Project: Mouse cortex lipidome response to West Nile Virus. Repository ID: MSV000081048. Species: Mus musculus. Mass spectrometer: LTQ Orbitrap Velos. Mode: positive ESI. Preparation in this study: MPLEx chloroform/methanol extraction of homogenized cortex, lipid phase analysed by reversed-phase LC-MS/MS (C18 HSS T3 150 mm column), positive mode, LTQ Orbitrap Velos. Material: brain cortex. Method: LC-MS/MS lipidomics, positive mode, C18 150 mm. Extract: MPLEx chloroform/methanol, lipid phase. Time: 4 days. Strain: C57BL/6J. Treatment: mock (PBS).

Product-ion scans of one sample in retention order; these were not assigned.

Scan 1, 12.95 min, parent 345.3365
Mz <- c(176.963, 181.016, 189.141, 197.023, 232.202, 246.231, 282.342, 285.088, 286.161, 298.207, 324.996, 327.256, 328.220, 329.321)
ab <- c(14, 15, 25, 19, 15, 42, 99, 16, 16, 72, 14, 100, 82, 25)

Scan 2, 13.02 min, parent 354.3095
Mz <- c(141.086, 170.143, 211.059, 254.091, 270.068, 279.137, 280.217, 296.287, 309.277, 318.273, 326.349, 335.204, 336.346, 337.374)
ab <- c(19, 14, 15, 15, 16, 12, 19, 100, 29, 30, 12, 14, 59, 53)

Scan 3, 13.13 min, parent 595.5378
Mz <- c(260.191, 298.094, 299.022, 396.276, 510.102, 535.533, 536.818, 537.497, 550.413, 551.245, 568.358, 576.870, 577.602, 578.331)
ab <- c(40, 41, 29, 75, 23, 22, 21, 44, 31, 26, 30, 52, 41, 100)

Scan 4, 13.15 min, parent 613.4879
Mz <- c(284.059, 318.321, 355.054, 356.079, 357.080, 358.116, 489.465, 515.290, 557.273, 569.248, 579.891, 595.422, 596.351, 604.978)
ab <- c(10, 9, 39, 49, 57, 100, 11, 18, 9, 10, 20, 22, 25, 11)

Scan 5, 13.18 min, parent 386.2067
Mz <- c(313.084, 341.323, 368.182, 369.163)
ab <- c(44, 3, 11, 100)

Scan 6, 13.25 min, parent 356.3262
Mz <- c(199.106, 211.192, 211.958, 269.100, 273.085, 282.295, 283.307, 293.220, 297.231, 310.361, 311.265, 324.188, 338.308, 339.394)
ab <- c(6, 7, 7, 9, 7, 7, 17, 6, 10, 8, 100, 6, 67, 36)

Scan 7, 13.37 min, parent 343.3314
Mz <- c(158.001, 175.098, 226.808, 296.252, 341.224)
ab <- c(32, 28, 31, 34, 100)

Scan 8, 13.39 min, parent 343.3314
Mz <- c(167.073, 243.105, 261.060, 269.167, 280.190, 289.357, 297.204, 298.260, 313.069, 325.315, 341.230)
ab <- c(2, 11, 2, 2, 100, 2, 7, 23, 2, 13, 3)

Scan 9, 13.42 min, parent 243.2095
Mz <- c(91.121, 93.082, 109.111, 121.163, 125.007, 131.030, 133.079, 145.059, 159.136, 161.133, 163.178, 173.223, 175.183, 187.177)
ab <- c(14, 17, 25, 15, 13, 100, 18, 30, 69, 94, 14, 66, 32, 82)

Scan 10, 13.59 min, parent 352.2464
Mz <- c(93.060, 96.050, 106.856, 109.100, 120.011, 128.953, 130.085, 146.085, 232.943, 270.242, 282.158, 320.255, 335.292)
ab <- c(15, 16, 22, 23, 18, 47, 24, 17, 18, 64, 70, 100, 20)

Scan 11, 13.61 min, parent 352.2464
Mz <- c(97.083, 112.962, 209.970, 219.235, 220.115, 222.181, 270.203, 289.140, 290.102, 291.265, 307.229, 320.276, 334.152, 335.309)
ab <- c(9, 8, 8, 13, 10, 16, 24, 33, 9, 10, 27, 47, 87, 100)

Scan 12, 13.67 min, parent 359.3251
Mz <- c(142.073, 155.056, 156.056, 158.011, 170.121, 172.037, 243.254, 261.277, 278.245, 279.235, 280.229, 296.231, 314.295, 341.244)
ab <- c(20, 7, 33, 5, 10, 11, 4, 8, 5, 11, 100, 38, 6, 5)

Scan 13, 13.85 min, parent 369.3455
Mz <- c(91.054, 95.085, 109.101, 119.085, 128.952, 147.116, 166.077, 181.025, 181.102, 256.127, 261.065, 261.185, 279.195, 327.077)
ab <- c(3, 3, 4, 7, 3, 3, 3, 15, 2, 7, 3, 3, 3, 100)

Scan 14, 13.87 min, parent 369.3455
Mz <- c(256.113, 278.267, 281.013, 293.198, 296.210, 297.180, 306.271, 313.171, 323.204, 324.133, 327.072, 333.107, 351.150, 352.260)
ab <- c(5, 28, 10, 5, 100, 6, 6, 9, 21, 100, 74, 4, 35, 9)

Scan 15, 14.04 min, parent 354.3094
Mz <- c(103.093, 175.038, 267.286, 268.901, 276.255, 280.124, 293.917, 296.337, 309.279, 312.176, 317.149, 322.191, 336.270, 337.257)
ab <- c(37, 58, 8, 10, 8, 10, 11, 73, 42, 12, 12, 13, 80, 100)

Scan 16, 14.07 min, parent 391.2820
Mz <- c(113.084, 148.952, 166.994, 261.146, 270.222, 273.292, 279.095, 331.209, 333.200, 346.406, 373.349, 374.347)
ab <- c(24, 98, 19, 18, 2, 2, 100, 4, 2, 2, 14, 10)

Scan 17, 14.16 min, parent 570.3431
Mz <- c(104.107, 124.999, 184.073, 185.076, 186.077)
ab <- c(5, 2, 100, 32, 19)

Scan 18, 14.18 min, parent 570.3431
Mz <- c(183.980, 184.968, 185.961, 311.288, 385.210, 525.325, 550.377, 551.340, 552.332, 553.330)
ab <- c(69, 22, 9, 2, 18, 2, 3, 49, 100, 8)

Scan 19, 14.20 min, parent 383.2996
Mz <- c(154.103, 171.130, 247.203, 271.275, 311.347, 320.220, 323.001, 325.265, 327.008, 338.249, 347.255, 351.263, 365.282, 366.269)
ab <- c(11, 11, 21, 50, 10, 24, 9, 28, 25, 21, 21, 18, 100, 13)

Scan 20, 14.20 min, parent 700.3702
Mz <- c(128.953, 283.108, 313.119, 369.180, 543.188, 599.251, 655.313)
ab <- c(4, 3, 9, 17, 46, 100, 75)

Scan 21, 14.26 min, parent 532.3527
Mz <- c(146.981, 319.109, 375.171, 431.234, 487.296, 532.353)
ab <- c(2, 4, 100, 81, 29, 5)

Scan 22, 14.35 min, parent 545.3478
Mz <- c(100.101, 128.953, 184.073, 185.076, 222.126, 255.315, 266.135, 293.056, 313.116, 331.897, 369.183, 426.482, 502.521, 534.551)
ab <- c(5, 7, 100, 16, 4, 4, 69, 4, 7, 5, 4, 4, 4, 5)

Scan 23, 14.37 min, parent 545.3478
Mz <- c(184.000, 185.054, 266.053, 369.149, 447.262, 459.950, 481.550, 485.305, 486.400, 499.246, 500.341, 526.377, 527.355, 528.353)
ab <- c(100, 8, 41, 5, 8, 4, 5, 4, 4, 6, 4, 70, 61, 19)

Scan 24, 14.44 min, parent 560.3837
Mz <- c(416.796, 430.289, 435.401, 437.108, 446.286, 475.172, 497.414, 500.329, 504.336, 514.190, 515.343, 516.165, 542.589, 543.472)
ab <- c(7, 8, 84, 8, 11, 23, 17, 9, 9, 16, 100, 16, 35, 18)

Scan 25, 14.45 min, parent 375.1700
Mz <- c(263.046, 319.109, 375.171)
ab <- c(49, 100, 55)

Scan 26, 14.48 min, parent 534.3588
Mz <- c(128.953, 320.112, 321.111, 375.171, 376.174, 377.177, 431.230, 432.236, 433.239, 488.302, 489.302, 513.011, 534.359)
ab <- c(3, 2, 3, 20, 81, 100, 5, 42, 95, 6, 49, 3, 9)

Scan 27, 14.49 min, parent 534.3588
Mz <- c(432.225, 433.224, 487.697, 488.343, 489.273, 489.923)
ab <- c(9, 19, 2, 17, 100, 3)

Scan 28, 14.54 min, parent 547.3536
Mz <- c(104.107, 133.085, 165.089, 184.073, 185.076, 186.077, 187.081, 207.997, 247.206, 266.136, 267.138, 291.228, 292.234, 340.291)
ab <- c(4, 7, 3, 100, 50, 52, 7, 2, 3, 3, 4, 3, 3, 3)

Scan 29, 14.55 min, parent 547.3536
Mz <- c(183.988, 185.076, 185.988, 186.989, 335.369, 449.380, 487.334, 488.432, 489.328, 502.280, 527.570, 529.344, 530.410, 545.150)
ab <- c(41, 20, 41, 6, 4, 8, 8, 12, 4, 5, 15, 100, 88, 5)

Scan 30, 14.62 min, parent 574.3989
Mz <- c(291.204, 335.197, 389.303, 403.257, 448.269, 476.308, 486.457, 487.294, 511.348, 515.920, 529.341, 539.515, 556.044, 557.179)
ab <- c(8, 6, 35, 9, 5, 5, 5, 30, 7, 6, 100, 4, 22, 6)

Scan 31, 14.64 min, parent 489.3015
Mz <- c(319.107, 320.112, 321.115, 375.172, 376.174, 377.177, 432.235, 433.240)
ab <- c(6, 12, 14, 11, 58, 100, 3, 16)

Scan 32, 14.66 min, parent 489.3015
Mz <- c(375.141, 377.233, 377.951, 432.139, 433.316, 434.292, 454.385, 471.387, 480.295)
ab <- c(2, 11, 3, 18, 100, 2, 4, 2, 5)

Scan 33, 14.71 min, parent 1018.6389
Mz <- c(509.235, 510.278, 531.242, 532.340, 533.027, 556.493, 724.335, 887.725, 931.487, 933.532, 934.907, 1000.663, 1001.549, 1018.652)
ab <- c(2, 20, 100, 78, 2, 3, 3, 3, 6, 5, 4, 7, 8, 31)

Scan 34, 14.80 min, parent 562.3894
Mz <- c(184.047, 249.977, 273.111, 282.108, 289.108, 324.292, 475.376, 487.559, 492.566, 502.228, 506.175, 543.464, 544.412, 545.222)
ab <- c(32, 22, 30, 32, 30, 26, 27, 61, 57, 32, 25, 68, 85, 100)

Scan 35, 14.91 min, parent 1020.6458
Mz <- c(516.315, 531.318, 532.228, 533.311, 534.321, 577.807, 648.835, 973.731, 975.645, 976.366, 986.658, 990.586, 1002.242, 1003.736)
ab <- c(12, 37, 100, 54, 27, 12, 10, 11, 13, 13, 12, 11, 11, 32)

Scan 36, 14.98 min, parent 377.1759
Mz <- c(263.046, 264.049, 265.051, 320.112, 321.114, 377.177)
ab <- c(22, 78, 100, 28, 85, 17)

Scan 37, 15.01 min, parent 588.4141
Mz <- c(447.221, 485.167, 487.391, 488.136, 514.253, 525.340, 527.143, 531.241, 532.375, 543.283, 547.211, 569.542, 570.396, 571.485)
ab <- c(35, 20, 11, 13, 10, 27, 80, 21, 10, 37, 15, 22, 100, 47)

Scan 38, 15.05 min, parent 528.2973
Mz <- c(91.054, 93.070, 95.085, 105.070, 107.085, 119.085, 121.101, 131.085, 133.101, 356.286, 385.273, 386.276, 387.279)
ab <- c(3, 3, 2, 2, 2, 3, 2, 3, 2, 2, 20, 18, 100)

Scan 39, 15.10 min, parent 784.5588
Mz <- c(207.788, 341.339, 406.279, 532.351, 570.426, 577.781, 654.212, 686.575, 697.828, 699.271, 725.561, 727.147, 728.389, 766.755)
ab <- c(49, 35, 42, 33, 34, 54, 47, 76, 100, 94, 82, 47, 36, 99)

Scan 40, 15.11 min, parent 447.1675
Mz <- c(147.020, 147.116, 149.036, 161.036, 175.015, 176.056, 179.046, 241.062, 259.012, 335.043, 391.105, 447.168)
ab <- c(3, 3, 3, 100, 4, 4, 35, 7, 17, 64, 65, 22)

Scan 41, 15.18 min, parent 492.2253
Mz <- c(161.036, 179.046, 259.012, 335.043, 391.105, 447.168)
ab <- c(27, 9, 10, 34, 100, 83)

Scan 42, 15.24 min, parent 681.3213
Mz <- c(194.902, 265.065, 531.493, 537.324, 545.307, 570.118, 574.279, 583.443, 587.535, 605.429, 620.121, 623.411, 663.403, 664.459)
ab <- c(100, 3, 6, 4, 2, 4, 3, 3, 2, 4, 8, 10, 47, 43)

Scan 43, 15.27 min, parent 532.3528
Mz <- c(319.109, 375.171, 431.233, 487.296, 532.353)
ab <- c(4, 100, 83, 30, 5)

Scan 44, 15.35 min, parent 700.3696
Mz <- c(579.627, 655.303, 656.199)
ab <- c(2, 100, 2)

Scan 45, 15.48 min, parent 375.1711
Mz <- c(263.046, 319.108, 375.171)
ab <- c(49, 100, 56)

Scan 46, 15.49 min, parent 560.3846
Mz <- c(273.191, 419.404, 431.277, 487.305, 502.265, 515.366, 542.574, 543.328)
ab <- c(3, 5, 3, 36, 100, 3, 7, 9)

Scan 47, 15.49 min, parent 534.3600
Mz <- c(319.105, 320.112, 321.115, 375.170, 376.174, 377.177, 431.237, 432.236, 433.240, 488.300, 489.302, 534.359)
ab <- c(2, 3, 3, 18, 75, 90, 3, 50, 100, 7, 43, 9)

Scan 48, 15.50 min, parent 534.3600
Mz <- c(432.216, 433.225, 488.343, 489.283)
ab <- c(9, 18, 20, 100)

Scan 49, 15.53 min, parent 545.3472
Mz <- c(104.107, 105.110, 184.073, 185.076, 375.157, 527.333)
ab <- c(55, 9, 100, 16, 7, 6)

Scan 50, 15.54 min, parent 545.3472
Mz <- c(184.072, 185.039, 526.366, 527.331)
ab <- c(34, 3, 100, 62)

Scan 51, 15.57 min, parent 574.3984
Mz <- c(177.095, 291.209, 389.296, 403.248, 431.202, 448.403, 469.232, 487.319, 488.166, 511.444, 514.126, 529.349, 556.172, 556.996)
ab <- c(3, 5, 100, 11, 4, 4, 3, 27, 2, 3, 3, 85, 27, 4)

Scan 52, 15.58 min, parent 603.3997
Mz <- c(265.214, 269.243, 503.453, 527.300, 529.554, 543.508, 545.359, 546.361, 547.213, 560.407, 571.476, 585.565, 586.386, 594.539)
ab <- c(3, 2, 2, 4, 4, 9, 100, 3, 12, 4, 2, 11, 4, 4)

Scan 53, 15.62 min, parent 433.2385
Mz <- c(98.984, 147.117, 208.952, 210.949, 212.946, 244.998, 320.919, 321.027, 321.115, 322.915, 375.158, 376.172, 377.090, 377.177)
ab <- c(100, 2, 18, 23, 3, 3, 4, 2, 4, 3, 2, 4, 4, 13)

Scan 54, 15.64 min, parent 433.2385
Mz <- c(318.970, 320.892, 322.897, 376.192, 377.183, 415.401, 416.368)
ab <- c(3, 31, 16, 29, 100, 10, 4)

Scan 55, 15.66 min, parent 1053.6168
Mz <- c(547.501, 569.361, 693.670, 742.283, 758.387, 825.405, 966.517, 993.567, 1007.665, 1026.580, 1033.557)
ab <- c(81, 91, 54, 38, 94, 41, 91, 100, 65, 29, 56)

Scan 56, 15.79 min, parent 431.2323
Mz <- c(98.984, 208.952, 210.949, 271.205, 279.114, 318.921, 319.108, 320.918, 361.024, 375.109, 375.170)
ab <- c(100, 38, 18, 3, 2, 3, 4, 8, 2, 3, 15)

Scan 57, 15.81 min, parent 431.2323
Mz <- c(208.868, 210.870, 241.161, 318.889, 320.849, 335.130, 342.975, 375.112, 413.363)
ab <- c(8, 5, 3, 53, 100, 9, 4, 72, 5)

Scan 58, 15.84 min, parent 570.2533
Mz <- c(133.086, 167.979, 184.073, 185.990, 385.273, 509.203, 527.212, 570.255)
ab <- c(2, 25, 17, 3, 2, 100, 4, 46)

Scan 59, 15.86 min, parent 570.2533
Mz <- c(184.051, 385.303, 509.258, 510.231, 525.179, 552.365, 553.429)
ab <- c(4, 13, 100, 8, 3, 12, 16)

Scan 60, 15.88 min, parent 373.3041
Mz <- c(169.083, 178.099, 187.043, 227.190, 257.031, 271.271, 294.133, 296.272, 313.316, 327.931, 329.260, 338.209, 355.249, 357.149)
ab <- c(11, 12, 49, 71, 16, 12, 11, 13, 19, 20, 55, 10, 100, 20)

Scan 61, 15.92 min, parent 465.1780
Mz <- c(331.135, 387.177, 409.097, 433.132, 447.337)
ab <- c(5, 65, 25, 100, 5)

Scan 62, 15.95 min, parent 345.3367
Mz <- c(113.978, 128.954, 188.039, 233.084, 328.263)
ab <- c(26, 56, 24, 100, 32)

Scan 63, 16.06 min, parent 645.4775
Mz <- c(194.074, 250.237, 316.246, 318.217, 334.223, 350.217, 418.237, 474.371, 489.377, 525.319, 545.348, 582.346, 627.142, 628.424)
ab <- c(10, 7, 16, 24, 16, 32, 11, 22, 90, 10, 100, 7, 15, 29)

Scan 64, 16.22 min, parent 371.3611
Mz <- c(111.055, 128.964, 146.984, 241.116, 259.149, 280.307, 295.253, 298.269, 308.236, 325.331, 326.278, 329.041, 353.280, 354.997)
ab <- c(5, 31, 21, 27, 100, 46, 8, 12, 44, 4, 31, 11, 16, 53)

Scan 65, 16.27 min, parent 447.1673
Mz <- c(141.137, 159.050, 177.132, 215.099, 223.052, 241.057, 258.994, 271.171, 279.046, 289.182, 335.106, 391.078, 429.308, 431.143)
ab <- c(3, 3, 4, 16, 17, 6, 28, 18, 23, 10, 82, 100, 7, 3)

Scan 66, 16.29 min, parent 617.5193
Mz <- c(359.993, 497.266, 519.450, 532.111, 541.320, 546.284, 557.367, 558.774, 561.284, 572.452, 573.238, 599.613, 600.406, 608.371)
ab <- c(28, 26, 76, 100, 25, 34, 37, 33, 26, 32, 22, 64, 96, 29)

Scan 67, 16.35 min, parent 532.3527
Mz <- c(319.109, 375.171, 431.233, 487.296, 532.354)
ab <- c(4, 100, 79, 26, 5)

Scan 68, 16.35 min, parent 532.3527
Mz <- c(431.250, 486.454, 487.323)
ab <- c(22, 18, 100)

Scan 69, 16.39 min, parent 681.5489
Mz <- c(259.148, 276.140, 277.138, 278.198, 282.147, 294.184, 328.204, 352.402, 449.311, 487.377, 505.463, 581.490, 605.560, 623.517)
ab <- c(15, 15, 16, 28, 55, 100, 15, 26, 19, 30, 19, 27, 33, 52)

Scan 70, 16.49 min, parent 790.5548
Mz <- c(219.022, 349.159, 428.443, 470.437, 591.416, 605.604, 649.555, 692.493, 703.364, 727.186, 730.374, 747.461, 772.535, 773.625)
ab <- c(2, 3, 3, 2, 3, 100, 6, 4, 6, 5, 5, 5, 8, 30)

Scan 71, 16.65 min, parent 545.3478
Mz <- c(184.056, 318.224, 420.464, 460.225, 461.143, 462.910, 485.259, 487.129, 500.281, 513.672, 527.283, 528.305, 536.160, 545.356)
ab <- c(5, 11, 6, 7, 3, 4, 10, 3, 12, 5, 19, 9, 3, 100)

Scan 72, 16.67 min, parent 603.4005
Mz <- c(165.060, 265.255, 434.345, 500.959, 505.419, 518.167, 518.822, 527.379, 544.427, 545.336, 559.079, 568.571, 585.506, 594.794)
ab <- c(7, 11, 5, 6, 8, 14, 7, 7, 14, 100, 11, 7, 59, 12)

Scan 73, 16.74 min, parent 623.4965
Mz <- c(294.267, 346.216, 373.335, 537.423, 538.112, 539.022, 565.310, 567.292, 570.018, 579.182, 580.376, 587.595, 605.383, 614.848)
ab <- c(56, 13, 12, 13, 15, 11, 15, 100, 10, 23, 17, 26, 69, 17)

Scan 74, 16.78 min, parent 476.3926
Mz <- c(340.253, 341.293, 413.289, 431.281, 458.334, 459.271)
ab <- c(7, 2, 100, 74, 7, 15)

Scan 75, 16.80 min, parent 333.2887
Mz <- c(130.090, 170.043, 206.070, 250.088, 297.250, 316.147)
ab <- c(5, 8, 26, 53, 4, 100)

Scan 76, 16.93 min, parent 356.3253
Mz <- c(106.859, 128.953, 178.125, 209.037, 277.945, 286.009, 287.006, 295.236, 340.262)
ab <- c(26, 55, 26, 26, 27, 89, 31, 29, 100)

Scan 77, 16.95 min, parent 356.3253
Mz <- c(212.184, 267.088, 267.989, 269.022, 280.337, 293.143, 300.202, 302.334, 311.247, 314.339, 324.366, 328.224, 338.154, 339.315)
ab <- c(17, 26, 16, 17, 19, 22, 24, 15, 100, 25, 16, 15, 50, 13)

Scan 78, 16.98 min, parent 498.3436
Mz <- c(104.107, 184.073, 185.076, 186.077, 480.334, 498.348)
ab <- c(6, 100, 40, 32, 3, 3)

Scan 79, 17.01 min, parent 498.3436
Mz <- c(183.978, 184.965, 185.974, 478.327, 480.294, 481.304)
ab <- c(68, 31, 25, 5, 100, 3)

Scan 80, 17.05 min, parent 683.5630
Mz <- c(198.147, 210.127, 228.058, 230.136, 256.235, 276.242, 280.190, 294.201, 295.349, 296.289, 354.352, 589.593, 607.563, 625.557)
ab <- c(57, 18, 26, 26, 22, 20, 44, 84, 30, 55, 37, 19, 80, 100)

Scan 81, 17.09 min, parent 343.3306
Mz <- c(143.160, 155.204, 181.074, 212.097, 213.230, 230.892, 240.231, 242.205, 287.117, 293.809, 296.990, 311.273, 313.127, 325.317)
ab <- c(17, 40, 20, 49, 31, 24, 30, 30, 78, 45, 39, 17, 27, 100)

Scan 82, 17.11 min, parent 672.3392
Mz <- c(329.184, 427.733, 459.179, 474.437, 518.438, 549.336, 574.523, 583.161, 584.156, 613.306, 616.349, 627.455, 654.383, 655.636)
ab <- c(6, 5, 5, 7, 18, 5, 21, 5, 7, 9, 5, 8, 25, 100)

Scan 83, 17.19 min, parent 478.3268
Mz <- c(198.997, 296.173, 337.329, 376.346, 415.338, 419.286, 420.288, 426.290, 433.254, 446.437, 459.426, 460.430, 461.377, 469.377)
ab <- c(4, 4, 22, 5, 13, 100, 46, 4, 39, 8, 8, 67, 22, 4)

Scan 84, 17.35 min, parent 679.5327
Mz <- c(194.183, 220.178, 282.277, 292.234, 318.364, 382.266, 384.423, 503.466, 508.405, 521.555, 603.622, 621.540, 661.519, 662.473)
ab <- c(43, 20, 43, 39, 20, 23, 13, 16, 13, 15, 19, 100, 20, 36)

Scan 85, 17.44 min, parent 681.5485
Mz <- c(259.192, 276.204, 277.134, 278.250, 282.197, 294.176, 296.320, 328.213, 352.237, 353.222, 487.511, 525.427, 605.485, 623.423)
ab <- c(15, 21, 18, 17, 49, 98, 22, 17, 26, 15, 15, 16, 51, 100)

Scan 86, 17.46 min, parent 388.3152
Mz <- c(133.999, 163.137, 244.128, 264.976, 269.103, 307.118, 325.273, 329.940, 332.128, 342.339, 343.260, 344.188, 370.342, 371.354)
ab <- c(9, 23, 10, 18, 10, 11, 34, 11, 19, 10, 100, 13, 38, 57)

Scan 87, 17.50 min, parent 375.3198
Mz <- c(107.042, 111.056, 125.132, 135.033, 142.012, 170.036, 172.026, 188.079, 216.169, 248.103, 262.980, 319.132, 357.293, 358.137)
ab <- c(3, 5, 3, 10, 6, 3, 12, 11, 4, 4, 4, 100, 4, 7)

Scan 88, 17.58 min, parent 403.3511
Mz <- c(99.916, 127.825, 128.953, 131.958, 217.790, 232.881, 251.267, 260.016, 266.890, 277.223, 283.262, 284.266, 305.733, 382.910)
ab <- c(5, 5, 7, 5, 6, 6, 7, 7, 6, 6, 29, 100, 6, 7)

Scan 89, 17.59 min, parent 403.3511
Mz <- c(239.191, 263.174, 283.290, 284.274, 318.178, 329.172, 340.083, 343.227, 345.319, 357.320, 358.367, 359.974, 385.246, 386.137)
ab <- c(8, 7, 35, 100, 6, 48, 21, 10, 14, 20, 85, 6, 34, 13)

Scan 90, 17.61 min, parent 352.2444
Mz <- c(137.121, 150.121, 165.159, 166.212, 191.781, 193.111, 194.078, 210.138, 270.281, 295.162, 306.274, 334.283, 335.393, 350.338)
ab <- c(6, 8, 54, 5, 5, 65, 100, 54, 7, 6, 69, 37, 14, 22)

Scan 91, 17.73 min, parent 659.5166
Mz <- c(262.096, 332.356, 362.185, 364.268, 460.172, 559.708, 561.342, 574.332, 596.685, 601.381, 614.421, 615.241, 641.319, 642.534)
ab <- c(8, 9, 19, 19, 20, 13, 13, 24, 10, 28, 8, 10, 27, 100)
